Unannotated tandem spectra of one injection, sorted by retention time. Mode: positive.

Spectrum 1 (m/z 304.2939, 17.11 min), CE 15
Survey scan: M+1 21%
           m/z    intensidade
      304.2933           1.00
      250.9624           0.03
      213.2363           0.03
      212.2326           0.70
      212.0760           0.04
      189.8160           0.03
      179.9611           0.03
      142.0838           0.03
       92.0549           0.10
       91.0529           0.29

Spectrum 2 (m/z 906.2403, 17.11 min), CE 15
           m/z    intensidade
      906.2448           0.52
      430.0815           0.37
      429.0814           0.88
      356.0626           0.36
      355.0628           0.73
      342.0115           0.28
      341.0103           1.00
      281.0462           0.47
      266.9929           0.28
      221.0815           0.61

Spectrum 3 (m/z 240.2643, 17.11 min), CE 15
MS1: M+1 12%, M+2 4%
           m/z    intensidade
      240.2636           1.00
      199.1252           0.04
      197.1225           0.07
      192.9762           0.03
      186.0812           0.07
      184.0305           0.04
      162.9634           0.07
      156.9583           0.05
      137.0910           0.08
      118.9935           0.06

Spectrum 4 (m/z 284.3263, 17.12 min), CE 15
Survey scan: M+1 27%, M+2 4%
           m/z    intensidade
      284.3232           1.00
      268.2860           0.05
      266.0128           0.05
      237.0323           0.05
      214.1211           0.05
      200.1432           0.11
      198.9175           0.05
      179.9608           0.05
      163.0964           0.07
      141.0686           0.16

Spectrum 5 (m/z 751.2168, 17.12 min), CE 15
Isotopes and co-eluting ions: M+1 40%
           m/z    intensidade
      751.2159           1.00
      692.9316           0.43
      611.3492           0.66
      599.9507           0.67
      567.2863           0.67
      539.1779           0.93
      470.3411           0.37
      326.3344           0.43
      244.2408           0.36
      165.0876           0.39

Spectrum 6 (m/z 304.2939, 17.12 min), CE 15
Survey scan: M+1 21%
           m/z    intensidade
      304.2934           1.00
      250.9608           0.02
      213.2382           0.11
      212.2334           0.70
      198.0887           0.02
       91.0528           0.48
       63.0208           0.04

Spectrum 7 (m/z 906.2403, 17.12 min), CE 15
           m/z    intensidade
      906.2429           0.92
      429.0804           1.00
      356.0658           0.41
      355.0629           0.95
      342.0117           0.29
      341.0121           0.91
      281.0467           0.53
      266.9936           0.27
      221.0796           0.66
      207.0286           0.39

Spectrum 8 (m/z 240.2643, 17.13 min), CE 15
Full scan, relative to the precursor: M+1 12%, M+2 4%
           m/z    intensidade
      240.2604           1.00
      226.1060           0.15
      226.0786           0.12
      219.2312           0.11
      180.9590           0.21
      153.0928           0.16
      146.0548           0.31
      126.0759           0.19
      124.0716           0.20
       81.0696           0.15

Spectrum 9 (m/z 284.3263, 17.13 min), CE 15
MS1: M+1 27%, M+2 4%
           m/z    intensidade
      284.3254           1.00
      253.9414           0.06
      250.9855           0.06
      250.9612           0.09
      248.1984           0.05
      241.0338           0.12
      198.9136           0.07
      157.0637           0.05
      140.1163           0.10
       91.0512           0.07

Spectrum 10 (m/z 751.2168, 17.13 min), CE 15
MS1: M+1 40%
           m/z    intensidade
      751.2179           0.45
      692.8317           0.66
      683.2700           0.47
      651.2092           0.31
      604.6699           0.42
      455.0277           0.39
      366.1150           0.33
      331.0055           1.00
      324.2113           0.33
      285.2483           0.75

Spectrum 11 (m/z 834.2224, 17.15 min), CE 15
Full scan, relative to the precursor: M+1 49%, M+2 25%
           m/z    intensidade
      834.2245           0.48
      357.0615           0.55
      356.0645           1.00
      355.0669           0.81
      355.0599           0.80
      282.0473           0.46
      281.0481           0.46
      281.0428           0.67
      266.9954           0.46
      221.0813           0.64

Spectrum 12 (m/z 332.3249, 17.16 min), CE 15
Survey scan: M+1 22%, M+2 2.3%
           m/z    intensidade
      332.3246           1.00
      241.2669           0.08
      240.2637           0.45
       92.0573           0.02
       91.0530           0.21

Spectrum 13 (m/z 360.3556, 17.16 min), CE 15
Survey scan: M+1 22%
           m/z    intensidade
      360.3557           1.00
      269.2995           0.06
      269.2919           0.03
      268.2950           0.46
       91.0533           0.13
       88.9708           0.05

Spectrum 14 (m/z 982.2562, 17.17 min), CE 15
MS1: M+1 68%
           m/z    intensidade
      982.2551           0.50
      430.0834           0.31
      429.0827           0.29
      357.0631           0.31
      355.0620           0.85
      341.0131           0.48
      283.0425           0.31
      282.0474           0.34
      281.0451           1.00
      221.0799           0.43

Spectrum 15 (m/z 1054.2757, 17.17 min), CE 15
           m/z    intensidade
     1054.2760           0.57
      429.0789           0.42
      415.0291           0.26
      357.0638           0.19
      356.0623           0.29
      355.0633           1.00
      281.0461           0.93
      221.0799           0.92
      207.0273           0.23
      147.0641           0.18

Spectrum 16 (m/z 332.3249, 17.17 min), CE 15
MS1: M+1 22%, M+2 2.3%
           m/z    intensidade
      332.3253           1.00
      241.2680           0.11
      240.2639           0.52
       91.0532           0.21

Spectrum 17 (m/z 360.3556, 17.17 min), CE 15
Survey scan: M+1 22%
           m/z    intensidade
      360.3552           1.00
      269.2976           0.06
      268.2948           0.46
      135.0759           0.01
       91.0531           0.13

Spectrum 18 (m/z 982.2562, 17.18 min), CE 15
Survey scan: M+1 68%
           m/z    intensidade
      982.2596           1.00
      982.2435           0.42
      429.0829           0.46
      355.0631           0.63
      341.0097           0.83
      283.0458           0.39
      282.0450           0.31
      281.0449           0.73
      221.0819           0.52
      207.0267           0.33

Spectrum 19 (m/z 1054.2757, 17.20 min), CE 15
           m/z    intensidade
     1054.2795           0.53
      429.0803           0.22
      415.0287           0.18
      356.0615           0.23
      355.0630           1.00
      341.0119           0.51
      281.0461           0.52
      266.9936           0.27
      222.0796           0.19
      221.0797           0.37

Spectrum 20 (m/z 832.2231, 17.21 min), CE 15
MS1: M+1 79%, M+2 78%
           m/z    intensidade
      832.2202           0.34
      357.0622           0.16
      356.0641           0.37
      355.0636           1.00
      341.0112           0.22
      282.0457           0.12
      281.0457           0.59
      266.9932           0.25
      221.0807           0.38
      207.0301           0.19

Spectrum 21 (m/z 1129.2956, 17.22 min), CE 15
           m/z    intensidade
     1129.2909           0.70
      430.0798           0.38
      429.0809           0.60
      429.0717           0.36
      356.0638           0.43
      355.0661           1.00
      341.0102           0.70
      281.0468           0.90
      222.0818           0.32
      221.0803           0.89

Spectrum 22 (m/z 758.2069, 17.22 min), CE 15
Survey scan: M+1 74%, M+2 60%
           m/z    intensidade
      758.2079           0.26
      429.0819           0.20
      355.0648           0.16
      342.0133           0.14
      341.0110           0.42
      282.0461           0.25
      281.0463           1.00
      221.0806           0.28
      207.0299           0.21
      147.0636           0.17

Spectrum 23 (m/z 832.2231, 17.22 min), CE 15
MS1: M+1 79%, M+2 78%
           m/z    intensidade
      832.2258           0.36
      357.0597           0.22
      356.0646           0.29
      355.0643           1.00
      341.0131           0.24
      282.0461           0.18
      281.0465           0.61
      266.9942           0.19
      221.0804           0.33
      147.0650           0.13

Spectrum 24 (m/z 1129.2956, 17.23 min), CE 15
           m/z    intensidade
     1129.3071           0.39
      430.0831           0.31
      429.0794           0.55
      356.0653           0.44
      355.0638           1.00
      341.0105           0.57
      283.0433           0.21
      282.0451           0.30
      281.0453           0.70
      221.0806           0.86

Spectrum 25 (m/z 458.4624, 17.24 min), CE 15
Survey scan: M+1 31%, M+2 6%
           m/z    intensidade
      458.4628           1.00
      416.4008           0.04
      368.4111           0.05
      367.4095           0.09
      366.4037           0.80
      363.6989           0.05
      356.9194           0.04
      310.7388           0.04
      212.2341           0.43
      160.0823           0.08

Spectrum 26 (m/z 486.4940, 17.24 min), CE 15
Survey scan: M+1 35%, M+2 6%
           m/z    intensidade
      486.4950           1.00
      395.4346           0.22
      394.4329           0.47
      277.0290           0.03
      240.2695           0.07
      240.2614           0.08
      213.2331           0.03
      212.2335           0.05
      201.0874           0.03
       91.0526           0.05

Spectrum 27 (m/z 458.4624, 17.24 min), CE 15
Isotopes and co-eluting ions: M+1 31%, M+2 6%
           m/z    intensidade
      458.4643           1.00
      413.0242           0.04
      368.4119           0.07
      367.4099           0.16
      366.4039           0.79
      318.1334           0.04
      213.2384           0.09
      212.2374           0.13
      212.2324           0.34
      147.0608           0.04

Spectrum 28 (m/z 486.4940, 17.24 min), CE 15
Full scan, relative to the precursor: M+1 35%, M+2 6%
           m/z    intensidade
      486.4943           1.00
      395.4363           0.22
      394.4335           0.45
      348.3292           0.04
      260.0888           0.03
      246.0800           0.04
      241.2627           0.04
      240.2638           0.22
      212.2324           0.09
       92.0586           0.03

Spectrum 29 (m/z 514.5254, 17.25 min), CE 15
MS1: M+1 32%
           m/z    intensidade
      514.5252           1.00
      475.2925           0.03
      423.4657           0.11
      422.4627           0.47
      347.9781           0.02
      338.2156           0.09
      268.2881           0.02
      241.2695           0.09
      240.2650           0.24
       91.0537           0.08

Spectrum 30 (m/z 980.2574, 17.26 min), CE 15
           m/z    intensidade
      980.2555           0.66
      503.0969           0.34
      429.0779           0.68
      355.0651           0.73
      342.0121           0.30
      341.0109           0.79
      283.0432           0.28
      282.0448           0.33
      281.0450           1.00
      221.0800           0.86

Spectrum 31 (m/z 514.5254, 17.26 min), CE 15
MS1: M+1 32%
           m/z    intensidade
      514.5231           1.00
      498.4208           0.02
      424.4698           0.04
      423.4653           0.12
      422.4644           0.43
      326.9018           0.02
      320.1333           0.03
      240.2640           0.23
      195.7901           0.02
       91.0528           0.05

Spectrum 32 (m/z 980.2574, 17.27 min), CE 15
           m/z    intensidade
      980.2593           0.42
      503.0981           0.23
      429.0801           0.38
      355.0633           0.62
      342.0144           0.25
      341.0116           0.54
      281.0464           1.00
      266.9945           0.25
      221.0799           0.40
      207.0282           0.24

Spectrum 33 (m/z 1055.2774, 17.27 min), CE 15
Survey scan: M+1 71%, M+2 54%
           m/z    intensidade
     1055.2821           0.34
      430.0840           0.22
      429.0837           0.36
      356.0640           0.44
      355.0639           1.00
      341.0132           0.36
      282.0459           0.30
      281.0450           0.59
      222.0821           0.18
      221.0803           0.66

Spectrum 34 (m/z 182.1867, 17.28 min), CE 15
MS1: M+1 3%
           m/z    intensidade
      182.1885           0.14
      178.0121           0.20
      108.0784           0.39
       94.0394           1.00
       63.9794           0.27

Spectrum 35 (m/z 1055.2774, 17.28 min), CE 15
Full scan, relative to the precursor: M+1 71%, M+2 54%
           m/z    intensidade
     1055.2756           0.36
      503.0938           0.15
      429.0791           0.20
      356.0665           0.20
      355.0636           1.00
      341.0133           0.34
      282.0456           0.21
      281.0456           0.56
      221.0809           0.52
      207.0296           0.29

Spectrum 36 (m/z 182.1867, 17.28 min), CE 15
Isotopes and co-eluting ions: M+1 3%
           m/z    intensidade
      154.0810           1.00
      145.8756           0.32
      127.3292           0.58
      123.6077           0.24
      115.0502           0.67

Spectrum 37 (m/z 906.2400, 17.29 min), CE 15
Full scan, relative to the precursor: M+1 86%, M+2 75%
           m/z    intensidade
      906.2416           0.65
      430.0815           0.36
      429.0870           0.31
      429.0798           0.80
      355.0637           0.87
      342.0123           0.31
      341.0117           1.00
      281.0456           0.59
      221.0798           0.66
      207.0277           0.26

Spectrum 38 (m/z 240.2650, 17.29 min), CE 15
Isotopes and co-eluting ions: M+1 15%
           m/z    intensidade
      240.2667           1.00
      235.2956           0.18
      199.0760           0.15
      198.0597           0.16
      194.0995           0.19
      165.9372           0.18
      159.0655           0.25
      138.9860           0.45
      118.0613           0.18
       60.0871           0.15

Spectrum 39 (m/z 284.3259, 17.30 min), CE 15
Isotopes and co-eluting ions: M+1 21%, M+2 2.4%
           m/z    intensidade
      284.3265           1.00
      240.0811           0.05
      222.9328           0.04
      187.0426           0.04
      172.1661           0.07
      171.1439           0.04
      170.9439           0.05
      166.9456           0.05
      145.0981           0.04
      139.1173           0.05

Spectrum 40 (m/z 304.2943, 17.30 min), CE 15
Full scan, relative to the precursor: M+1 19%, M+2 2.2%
           m/z    intensidade
      304.2940           1.00
      253.9042           0.02
      213.9724           0.02
      213.2388           0.09
      213.2338           0.03
      212.2330           0.53
      189.0840           0.02
      153.0699           0.02
       92.0564           0.04
       91.0531           0.22

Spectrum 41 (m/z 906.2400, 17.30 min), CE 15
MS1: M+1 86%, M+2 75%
           m/z    intensidade
      906.2393           0.45
      430.0815           0.35
      429.0785           0.61
      356.0647           0.29
      355.0628           1.00
      343.0088           0.18
      341.0112           0.57
      281.0456           0.36
      221.0804           0.41
      147.0633           0.22

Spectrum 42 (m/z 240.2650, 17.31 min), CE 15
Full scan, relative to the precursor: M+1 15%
           m/z    intensidade
      240.2642           1.00
      202.9991           0.07
      191.9957           0.07
      185.0862           0.10
      185.0364           0.06
      184.0292           0.19
      169.0838           0.10
      158.0528           0.10
      147.0899           0.09
      128.0549           0.05

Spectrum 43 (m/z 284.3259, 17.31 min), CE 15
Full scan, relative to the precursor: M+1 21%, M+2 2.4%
           m/z    intensidade
      284.3251           1.00
      248.9825           0.02
      232.7709           0.06
      194.1124           0.02
      194.0537           0.05
      179.1742           0.02
      147.0879           0.04
      147.0751           0.02
      139.1215           0.03
       84.0691           0.05

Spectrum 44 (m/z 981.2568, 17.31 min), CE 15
           m/z    intensidade
      981.2625           0.59
      503.0963           0.30
      429.0807           0.45
      355.0636           0.47
      343.0087           0.30
      341.0121           0.68
      282.0463           0.46
      281.0461           1.00
      266.9927           0.26
      221.0798           0.46

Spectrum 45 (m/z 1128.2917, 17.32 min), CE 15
           m/z    intensidade
     1128.2905           0.48
      430.0775           0.26
      429.0827           0.59
      355.0622           1.00
      341.0131           0.45
      282.0476           0.22
      281.0441           0.60
      266.9971           0.21
      221.0805           0.45
      207.0291           0.27

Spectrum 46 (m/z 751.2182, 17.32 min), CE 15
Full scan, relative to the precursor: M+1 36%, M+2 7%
           m/z    intensidade
      751.2114           0.96
      742.6018           0.56
      647.2028           1.00
      646.7980           0.71
      572.6840           0.86
      556.8530           0.56
      495.4237           0.61
      374.3620           0.51
      283.2579           0.79
      112.8975           0.60

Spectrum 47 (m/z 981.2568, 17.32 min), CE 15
           m/z    intensidade
      981.2526           0.54
      430.0783           0.22
      429.0848           0.32
      429.0761           0.24
      357.0608           0.27
      356.0623           0.33
      355.0644           0.67
      341.0115           0.51
      281.0467           1.00
      221.0803           0.61

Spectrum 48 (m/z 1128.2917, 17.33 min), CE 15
           m/z    intensidade
     1128.2968           0.47
      430.0801           0.20
      429.0807           0.55
      356.0663           0.23
      355.0627           1.00
      341.0056           0.21
      282.0491           0.17
      281.0461           0.43
      221.0811           0.70
      207.0291           0.18

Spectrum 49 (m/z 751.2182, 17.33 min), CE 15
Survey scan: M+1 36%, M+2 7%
           m/z    intensidade
      751.2125           0.94
      735.4788           0.35
      661.8566           0.50
      649.9821           0.45
      572.3945           0.33
      563.5500           0.34
      557.0106           0.47
      463.3404           0.40
      452.3742           1.00
      375.6892           0.50

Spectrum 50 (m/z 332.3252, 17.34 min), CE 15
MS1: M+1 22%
           m/z    intensidade
      332.3253           1.00
      241.2676           0.10
      240.2639           0.46
       91.0529           0.18

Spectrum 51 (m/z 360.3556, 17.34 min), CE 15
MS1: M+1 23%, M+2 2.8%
           m/z    intensidade
      360.3554           1.00
      269.2989           0.08
      269.2884           0.01
      268.2953           0.43
      119.0817           0.02
       92.0557           0.02
       91.0534           0.17

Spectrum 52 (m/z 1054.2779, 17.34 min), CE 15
           m/z    intensidade
     1054.2811           0.24
      503.0946           0.16
      429.0824           0.32
      415.0276           0.17
      356.0679           0.19
      355.0639           1.00
      341.0114           0.43
      281.0457           0.57
      221.0815           0.41
      207.0304           0.19

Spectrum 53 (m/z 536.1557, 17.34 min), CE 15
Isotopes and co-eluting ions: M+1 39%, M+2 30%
           m/z    intensidade
      503.0977           0.12
      341.0137           0.15
      326.9631           0.12
      284.0552           0.12
      282.0505           0.22
      282.0429           0.16
      281.0472           1.00
      221.0814           0.19
      207.0283           0.14
      147.0625           0.29

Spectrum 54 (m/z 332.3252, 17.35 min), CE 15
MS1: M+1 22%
           m/z    intensidade
      332.3250           1.00
      241.2678           0.09
      240.2643           0.42
       91.0534           0.18

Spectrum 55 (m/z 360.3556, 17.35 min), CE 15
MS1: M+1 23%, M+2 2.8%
           m/z    intensidade
      360.3553           1.00
      270.3042           0.02
      269.2957           0.13
      268.2953           0.59
       91.0529           0.24

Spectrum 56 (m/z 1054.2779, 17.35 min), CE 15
           m/z    intensidade
     1054.2797           0.42
      429.0804           0.48
      357.0618           0.26
      356.0644           0.28
      355.0634           1.00
      341.0106           0.37
      281.0462           0.48
      222.0804           0.19
      221.0802           0.43
      207.0297           0.36

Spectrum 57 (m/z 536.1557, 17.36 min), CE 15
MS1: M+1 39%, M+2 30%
           m/z    intensidade
      417.0359           0.14
      416.0349           0.16
      341.0143           0.16
      326.9645           0.47
      282.0465           0.52
      281.0466           1.00
      265.0150           0.27
      225.0405           0.11
      221.0758           0.10
      147.0637           0.22

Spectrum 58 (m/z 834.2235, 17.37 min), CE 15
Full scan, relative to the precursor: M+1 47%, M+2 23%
           m/z    intensidade
      834.2218           0.76
      357.0612           0.41
      356.0661           0.66
      355.0634           0.80
      342.0102           0.19
      341.0106           0.19
      283.0422           0.17
      282.0464           0.22
      281.0472           1.00
      221.0806           0.46

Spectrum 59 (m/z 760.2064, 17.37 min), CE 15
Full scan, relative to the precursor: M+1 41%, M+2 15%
           m/z    intensidade
      760.2134           0.25
      343.0110           0.28
      342.0132           0.34
      341.0097           0.29
      283.0441           0.50
      282.0464           0.51
      281.0468           1.00
      221.0797           0.27
      207.0294           0.26
      147.0631           0.40

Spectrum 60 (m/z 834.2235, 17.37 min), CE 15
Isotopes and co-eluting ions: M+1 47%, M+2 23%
           m/z    intensidade
      834.2180           0.42
      357.0637           0.63
      356.0653           1.00
      355.0640           0.88
      327.9595           0.21
      283.0433           0.29
      281.0455           0.78
      267.9984           0.21
      266.9988           0.24
      221.0813           0.63

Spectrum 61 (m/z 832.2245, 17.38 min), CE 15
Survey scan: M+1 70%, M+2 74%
           m/z    intensidade
      832.2231           0.43
      357.0635           0.16
      356.0651           0.30
      355.0627           1.00
      342.0093           0.18
      341.0128           0.29
      281.0460           0.65
      266.9933           0.33
      221.0817           0.49
      147.0635           0.36

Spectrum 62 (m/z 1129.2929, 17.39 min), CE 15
           m/z    intensidade
     1129.3010           0.49
      430.0803           0.24
      429.0803           0.45
      357.0594           0.17
      356.0645           0.41
      355.0628           1.00
      341.0091           0.44
      281.0439           0.35
      221.0798           0.40
      207.0279           0.31

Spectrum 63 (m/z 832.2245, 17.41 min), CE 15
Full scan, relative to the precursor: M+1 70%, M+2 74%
           m/z    intensidade
      832.2275           0.21
      357.0600           0.17
      356.0642           0.34
      355.0634           1.00
      341.0117           0.34
      326.9600           0.16
      281.0460           0.72
      266.9948           0.35
      221.0807           0.55
      147.0638           0.13

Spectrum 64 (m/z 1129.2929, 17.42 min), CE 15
           m/z    intensidade
     1129.2933           0.56
      503.0960           0.23
      429.0818           0.41
      356.0627           0.24
      355.0633           1.00
      341.0101           0.47
      282.0458           0.25
      281.0451           0.72
      221.0815           0.64
      207.0285           0.27

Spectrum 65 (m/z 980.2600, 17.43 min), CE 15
           m/z    intensidade
      980.2728           0.23
      980.2545           0.61
      503.0969           0.38
      430.0807           0.26
      429.0798           0.49
      355.0629           0.60
      341.0107           0.84
      282.0482           0.42
      281.0457           1.00
      221.0788           0.50

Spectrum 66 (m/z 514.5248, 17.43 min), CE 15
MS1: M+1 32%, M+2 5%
           m/z    intensidade
      514.5233           1.00
      423.4674           0.12
      423.2542           0.02
      422.4637           0.47
      347.1443           0.02
      294.2816           0.02
      270.1190           0.02
      241.2699           0.06
      240.2655           0.17
      226.2502           0.03

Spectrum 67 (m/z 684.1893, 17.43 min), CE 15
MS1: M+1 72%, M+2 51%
           m/z    intensidade
      684.1896           0.30
      430.0803           0.25
      429.0798           0.61
      355.0616           0.37
      343.0107           0.26
      342.0124           0.37
      341.0114           1.00
      281.0458           0.23
      221.0824           0.24
      207.0299           0.34

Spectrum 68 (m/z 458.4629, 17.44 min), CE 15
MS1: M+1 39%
           m/z    intensidade
      458.4642           1.00
      367.4359           0.03
      367.4067           0.12
      367.3991           0.04
      366.4023           0.40
      344.9883           0.04
      213.2347           0.05
      212.2340           0.23
       91.0531           0.04
       58.0651           0.03

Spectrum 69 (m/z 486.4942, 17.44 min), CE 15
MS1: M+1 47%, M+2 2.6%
           m/z    intensidade
      486.4946           1.00
      395.4341           0.27
      394.4330           0.32
      320.1729           0.04
      318.3120           0.03
      299.2697           0.02
      244.0972           0.03
      240.2641           0.07
      212.2331           0.15
      180.0930           0.03

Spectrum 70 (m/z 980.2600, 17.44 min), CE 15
           m/z    intensidade
      980.2565           0.68
      503.0979           0.34
      429.0794           0.60
      355.0632           0.65
      341.0106           0.55
      282.0461           0.32
      281.0461           1.00
      221.0796           0.62
      207.0277           0.42
      147.0635           0.20

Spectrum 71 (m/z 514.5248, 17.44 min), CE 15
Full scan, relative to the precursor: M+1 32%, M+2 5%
           m/z    intensidade
      514.5240           1.00
      479.2956           0.02
      435.2741           0.02
      424.4662           0.05
      423.4676           0.12
      422.4639           0.50
      347.1476           0.02
      241.2642           0.04
      240.2657           0.22
       91.0533           0.03

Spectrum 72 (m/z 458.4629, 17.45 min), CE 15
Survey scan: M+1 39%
           m/z    intensidade
      458.4633           1.00
      367.4083           0.08
      366.4019           0.39
      213.2367           0.08
      212.2379           0.05
      212.2326           0.18
      198.2198           0.03
      185.2058           0.03
       91.0541           0.03
       58.0651           0.03

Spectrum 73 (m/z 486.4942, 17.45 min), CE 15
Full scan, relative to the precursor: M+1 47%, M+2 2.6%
           m/z    intensidade
      486.4934           1.00
      396.4372           0.06
      395.4401           0.15
      394.4312           0.52
      241.2672           0.10
      240.2634           0.14
      212.2375           0.09
      212.2333           0.17
      198.2204           0.08
       91.0544           0.13

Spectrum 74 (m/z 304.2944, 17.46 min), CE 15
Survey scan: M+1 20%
           m/z    intensidade
      304.2936           1.00
      280.2320           0.04
      236.7845           0.02
      229.2540           0.02
      227.0688           0.03
      213.2380           0.09
      212.2324           0.50
       92.0564           0.04
       91.0529           0.24
       65.0373           0.02

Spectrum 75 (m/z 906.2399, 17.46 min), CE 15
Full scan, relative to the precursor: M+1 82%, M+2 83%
           m/z    intensidade
      906.2446           0.51
      430.0812           0.27
      429.0794           0.82
      356.0637           0.17
      355.0620           1.00
      341.0123           0.91
      281.0461           0.61
      266.9934           0.34
      221.0809           0.41
      207.0290           0.37

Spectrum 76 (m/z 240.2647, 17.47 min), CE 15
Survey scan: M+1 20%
           m/z    intensidade
      240.2638           1.00
      221.0395           0.07
      198.9126           0.06
      187.0276           0.06
      178.9643           0.07
      154.0134           0.09
      123.1145           0.15
      118.9994           0.08
      104.0473           0.12
       91.0540           0.07

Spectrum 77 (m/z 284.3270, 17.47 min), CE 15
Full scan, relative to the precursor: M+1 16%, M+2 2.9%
           m/z    intensidade
      284.3248           1.00
      250.9651           0.11
      248.9833           0.07
      245.0386           0.08
      225.0905           0.06
      221.0639           0.06
      216.9412           0.07
      191.1398           0.07
      185.0971           0.08
      149.0953           0.05

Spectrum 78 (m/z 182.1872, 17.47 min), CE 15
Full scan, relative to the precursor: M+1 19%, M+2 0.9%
           m/z    intensidade
      182.1861           0.27
      169.0743           0.44
      154.0821           1.00
      116.0549           0.92
      100.1137           0.40
       96.0539           0.31
       84.0777           0.44

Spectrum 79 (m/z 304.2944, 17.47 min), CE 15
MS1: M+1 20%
           m/z    intensidade
      304.2940           1.00
      213.2381           0.10
      212.2337           0.61
      205.0580           0.02
       92.0569           0.03
       91.0529           0.33

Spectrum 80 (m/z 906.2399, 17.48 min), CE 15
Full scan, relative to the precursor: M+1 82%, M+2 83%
           m/z    intensidade
      906.2367           0.53
      430.0798           0.39
      429.0789           0.72
      356.0620           0.31
      355.0626           1.00
      341.0114           0.94
      281.0453           0.52
      266.9939           0.26
      221.0806           0.69
      207.0290           0.26

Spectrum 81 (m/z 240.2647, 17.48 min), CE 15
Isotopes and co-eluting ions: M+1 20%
           m/z    intensidade
      240.2645           1.00
      208.0972           0.07
      183.1856           0.09
      163.0738           0.08
      147.0307           0.10
      131.0719           0.06
      119.0833           0.08
       98.9786           0.06
       91.0543           0.05
       77.0385           0.05

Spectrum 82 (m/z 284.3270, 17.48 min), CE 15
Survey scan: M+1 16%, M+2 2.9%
           m/z    intensidade
      284.3260           1.00
      275.8860           0.07
      266.9974           0.10
      227.1973           0.04
      201.1878           0.04
      197.0674           0.03
      191.8498           0.04
      187.0390           0.03
      157.0940           0.05
       93.0693           0.05

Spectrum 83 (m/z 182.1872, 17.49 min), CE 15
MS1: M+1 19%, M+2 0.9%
           m/z    intensidade
      150.0362           0.63
      129.0484           1.00
      100.9537           0.39

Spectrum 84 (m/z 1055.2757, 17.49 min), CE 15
           m/z    intensidade
     1055.2798           0.56
     1055.2637           0.25
      430.0796           0.23
      429.0804           0.29
      356.0635           0.63
      355.0621           1.00
      341.0120           0.54
      281.0463           0.94
      221.0810           0.61
      207.0289           0.34

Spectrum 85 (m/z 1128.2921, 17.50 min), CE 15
           m/z    intensidade
     1128.2854           0.56
      430.0789           0.32
      429.0803           0.77
      356.0634           0.20
      355.0623           1.00
      342.0131           0.26
      341.0122           0.49
      281.0450           0.74
      221.0790           0.64
      207.0274           0.30

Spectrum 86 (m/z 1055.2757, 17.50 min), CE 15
           m/z    intensidade
     1055.2792           0.58
      479.9770           0.32
      429.0826           0.52
      357.0621           0.27
      356.0655           0.28
      355.0630           0.99
      341.0077           0.29
      281.0455           1.00
      221.0797           0.75
      207.0300           0.24

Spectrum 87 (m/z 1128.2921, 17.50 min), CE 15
           m/z    intensidade
     1128.2994           0.42
      431.0813           0.19
      430.0835           0.26
      429.0801           0.42
      356.0645           0.20
      355.0627           1.00
      341.0111           0.41
      281.0456           0.60
      221.0814           0.35
      207.0302           0.21

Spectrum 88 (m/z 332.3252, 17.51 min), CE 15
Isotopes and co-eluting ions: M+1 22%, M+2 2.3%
           m/z    intensidade
      332.3251           1.00
      241.2673           0.08
      240.2643           0.48
       92.0559           0.02
       91.0530           0.22

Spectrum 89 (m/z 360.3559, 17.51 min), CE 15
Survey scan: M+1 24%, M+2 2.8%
           m/z    intensidade
      360.3565           1.00
      269.2984           0.09
      268.2952           0.47
       92.0565           0.02
       91.0533           0.16

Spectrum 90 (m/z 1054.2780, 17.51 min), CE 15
           m/z    intensidade
     1054.2778           0.37
      429.0800           0.37
      415.0278           0.13
      356.0617           0.24
      355.0637           1.00
      341.0129           0.48
      282.0453           0.15
      281.0459           0.70
      221.0804           0.31
      207.0279           0.20

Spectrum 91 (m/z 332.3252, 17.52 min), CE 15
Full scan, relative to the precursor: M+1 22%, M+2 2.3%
           m/z    intensidade
      332.3251           1.00
      241.2675           0.10
      240.2641           0.54
       92.0557           0.02
       91.0528           0.21

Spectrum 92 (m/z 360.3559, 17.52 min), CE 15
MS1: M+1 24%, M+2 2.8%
           m/z    intensidade
      360.3563           1.00
      269.2984           0.11
      268.2954           0.39
       91.0524           0.14

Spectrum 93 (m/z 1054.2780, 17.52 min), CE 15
           m/z    intensidade
     1054.2765           0.25
      429.0801           0.28
      357.0630           0.18
      356.0634           0.24
      355.0634           1.00
      341.0095           0.30
      281.0453           0.85
      221.0843           0.19
      221.0785           0.43
      207.0285           0.28

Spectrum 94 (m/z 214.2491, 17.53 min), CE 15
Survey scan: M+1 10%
           m/z    intensidade
      214.2470           0.85
      211.2645           1.00
      199.0877           0.58
      161.0912           0.61
      152.9713           0.58
      138.0408           0.63
      135.9222           0.51
      118.0623           0.64
      106.0719           0.70
       94.0509           0.43

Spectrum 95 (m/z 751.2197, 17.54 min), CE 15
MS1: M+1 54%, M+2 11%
           m/z    intensidade
      678.6643           1.00
      553.2772           0.52
      532.2993           0.73
      515.3201           0.62
      453.0757           0.65
      436.7276           0.65
      375.7757           0.65
      353.3710           0.49
      213.1086           0.55
      212.7665           0.52

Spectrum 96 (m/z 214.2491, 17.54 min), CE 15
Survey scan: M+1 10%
           m/z    intensidade
      185.0422           0.18
      183.0674           0.18
      175.1661           1.00
      135.9273           0.19
      133.9268           0.21
      131.9253           0.12
      102.1139           0.89
       94.8985           0.15
       65.0380           0.27

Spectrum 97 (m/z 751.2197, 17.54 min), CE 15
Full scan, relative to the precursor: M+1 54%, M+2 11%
           m/z    intensidade
      751.2228           1.00
      559.3246           0.30
      535.4738           0.35
      494.3742           0.27
      469.2356           0.22
      451.0016           0.61
      402.3680           0.46
      369.1296           0.37
      364.8034           0.34
      153.1206           0.24

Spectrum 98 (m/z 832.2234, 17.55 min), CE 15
           m/z    intensidade
      832.2235           0.36
      357.0616           0.19
      356.0621           0.28
      355.0632           1.00
      341.0112           0.19
      282.0447           0.20
      281.0466           0.65
      266.9935           0.31
      221.0804           0.36
      147.0641           0.18

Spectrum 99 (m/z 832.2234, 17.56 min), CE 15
           m/z    intensidade
      832.2246           0.30
      357.0615           0.20
      356.0628           0.34
      355.0633           1.00
      341.0117           0.22
      326.9585           0.16
      282.0450           0.18
      281.0461           0.62
      266.9948           0.26
      221.0808           0.37

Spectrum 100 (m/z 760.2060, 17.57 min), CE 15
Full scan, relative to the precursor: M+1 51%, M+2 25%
           m/z    intensidade
      760.2043           0.46
      430.0790           0.20
      343.0090           0.28
      342.0101           0.33
      283.0435           0.47
      282.0465           0.55
      281.0458           1.00
      221.0805           0.32
      207.0306           0.23
      147.0632           0.37

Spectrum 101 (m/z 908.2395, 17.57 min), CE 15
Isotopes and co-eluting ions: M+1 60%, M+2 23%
           m/z    intensidade
      908.2426           0.77
      431.0815           0.51
      430.0810           0.98
      429.0808           0.58
      355.0636           1.00
      343.0084           0.50
      342.0121           0.62
      341.0120           0.74
      281.0471           0.88
      221.0805           0.67

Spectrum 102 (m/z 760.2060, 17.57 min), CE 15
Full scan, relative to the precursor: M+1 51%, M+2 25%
           m/z    intensidade
      760.2053           0.54
      416.0295           0.24
      342.0117           0.30
      341.0125           0.42
      283.0448           0.48
      282.0469           0.64
      281.0447           1.00
      221.0827           0.40
      207.0296           0.30
      147.0631           0.25

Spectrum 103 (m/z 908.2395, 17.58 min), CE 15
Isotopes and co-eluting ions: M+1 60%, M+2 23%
           m/z    intensidade
      908.2370           0.95
      430.0842           0.92
      429.0815           1.00
      356.0662           0.79
      355.0637           0.96
      341.0117           0.81
      282.0486           0.61
      281.0457           0.75
      222.0790           0.55
      221.0816           0.92

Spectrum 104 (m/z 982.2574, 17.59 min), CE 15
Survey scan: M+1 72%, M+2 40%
           m/z    intensidade
      982.2562           0.70
      503.0971           0.32
      429.0798           0.45
      357.0623           0.34
      355.0650           0.67
      342.0116           0.32
      282.0458           0.50
      281.0457           1.00
      222.0838           0.32
      221.0792           0.38

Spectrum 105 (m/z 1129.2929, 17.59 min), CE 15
           m/z    intensidade
     1129.2898           0.69
      431.0753           0.25
      429.0778           0.77
      357.0581           0.22
      356.0662           0.56
      355.0635           1.00
      341.0103           0.80
      281.0462           0.62
      221.0782           0.29
      207.0282           0.30

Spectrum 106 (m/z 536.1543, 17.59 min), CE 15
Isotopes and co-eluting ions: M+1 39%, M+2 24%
           m/z    intensidade
      341.0100           0.14
      328.9668           0.08
      326.9613           0.23
      283.0431           0.18
      282.0530           0.20
      282.0446           0.23
      281.0462           1.00
      265.0144           0.08
      207.0284           0.09
      149.0403           0.11

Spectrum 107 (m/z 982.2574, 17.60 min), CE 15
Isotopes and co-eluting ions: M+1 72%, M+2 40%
           m/z    intensidade
      982.2563           0.73
      431.0742           0.58
      430.0840           0.80
      429.0817           0.47
      355.0639           0.96
      343.0107           0.48
      282.0487           0.80
      281.0451           1.00
      221.0799           0.84
      207.0298           0.54

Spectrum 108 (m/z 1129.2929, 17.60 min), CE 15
           m/z    intensidade
     1129.3053           0.53
      431.0785           0.27
      430.0827           0.62
      429.0819           0.78
      356.0632           0.47
      355.0663           0.60
      355.0599           0.92
      341.0089           0.43
      281.0475           0.96
      221.0811           1.00

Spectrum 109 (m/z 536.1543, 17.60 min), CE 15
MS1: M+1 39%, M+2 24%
           m/z    intensidade
      504.0999           0.17
      326.9611           0.31
      283.0490           0.11
      282.0473           0.18
      281.0461           1.00
      265.0132           0.12
      248.9826           0.22
      222.0861           0.10
      221.0809           0.22
       73.0473           0.20

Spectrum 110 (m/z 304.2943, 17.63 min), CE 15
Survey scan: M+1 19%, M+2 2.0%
           m/z    intensidade
      304.2941           1.00
      263.8783           0.02
      257.1133           0.03
      213.2370           0.07
      212.2329           0.51
      201.7917           0.02
      187.9647           0.02
      159.0974           0.02
       91.0527           0.37
       58.0631           0.02

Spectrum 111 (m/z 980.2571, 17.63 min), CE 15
           m/z    intensidade
      980.2566           0.26
      503.1000           0.15
      429.0794           0.50
      355.0644           0.66
      341.0106           0.71
      283.0419           0.21
      282.0451           0.25
      281.0459           1.00
      221.0807           0.34
      207.0284           0.29

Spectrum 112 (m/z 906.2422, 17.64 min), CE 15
           m/z    intensidade
      906.2397           0.50
      431.0786           0.26
      430.0807           0.35
      429.0802           0.73
      356.0659           0.36
      355.0632           1.00
      342.0098           0.26
      341.0112           0.60
      281.0461           0.76
      221.0798           0.62

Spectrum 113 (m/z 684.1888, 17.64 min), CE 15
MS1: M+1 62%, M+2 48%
           m/z    intensidade
      430.0803           0.24
      429.0785           0.45
      355.0639           0.27
      342.0126           0.22
      341.0112           1.00
      324.9802           0.20
      281.0451           0.26
      266.9945           0.24
      221.0799           0.35
      207.0293           0.22

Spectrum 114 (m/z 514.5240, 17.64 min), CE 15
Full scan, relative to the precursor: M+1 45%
           m/z    intensidade
      514.5248           1.00
      424.4680           0.03
      423.4680           0.15
      422.4637           0.34
      346.8984           0.02
      268.3010           0.03
      250.2099           0.02
      241.2684           0.08
      240.2646           0.22
      214.2417           0.02

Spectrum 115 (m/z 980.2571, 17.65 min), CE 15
           m/z    intensidade
      980.2550           0.50
      503.0976           0.28
      429.0804           0.54
      356.0661           0.34
      355.0639           0.66
      341.0097           0.71
      281.0460           1.00
      221.0842           0.24
      221.0784           0.45
      207.0282           0.28

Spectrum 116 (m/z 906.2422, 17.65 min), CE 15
           m/z    intensidade
      906.2393           0.56
      430.0775           0.24
      429.0801           0.51
      355.0645           1.00
      342.0139           0.31
      341.0117           0.98
      281.0483           0.38
      281.0407           0.23
      221.0802           0.67
      207.0306           0.29

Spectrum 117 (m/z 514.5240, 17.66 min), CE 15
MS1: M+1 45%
           m/z    intensidade
      514.5241           1.00
      454.2470           0.02
      424.4677           0.02
      423.4708           0.09
      423.4600           0.06
      422.4650           0.38
      289.9707           0.02
      241.2707           0.03
      240.2650           0.21
      226.2461           0.02

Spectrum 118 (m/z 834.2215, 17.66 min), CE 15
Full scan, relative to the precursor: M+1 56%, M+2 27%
           m/z    intensidade
      834.2225           0.52
      357.0565           0.23
      356.0654           0.28
      355.0636           1.00
      342.0139           0.18
      341.0110           0.20
      282.0462           0.28
      281.0453           0.60
      266.9937           0.30
      221.0790           0.32

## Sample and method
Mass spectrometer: Waters SYNAPT G2-S
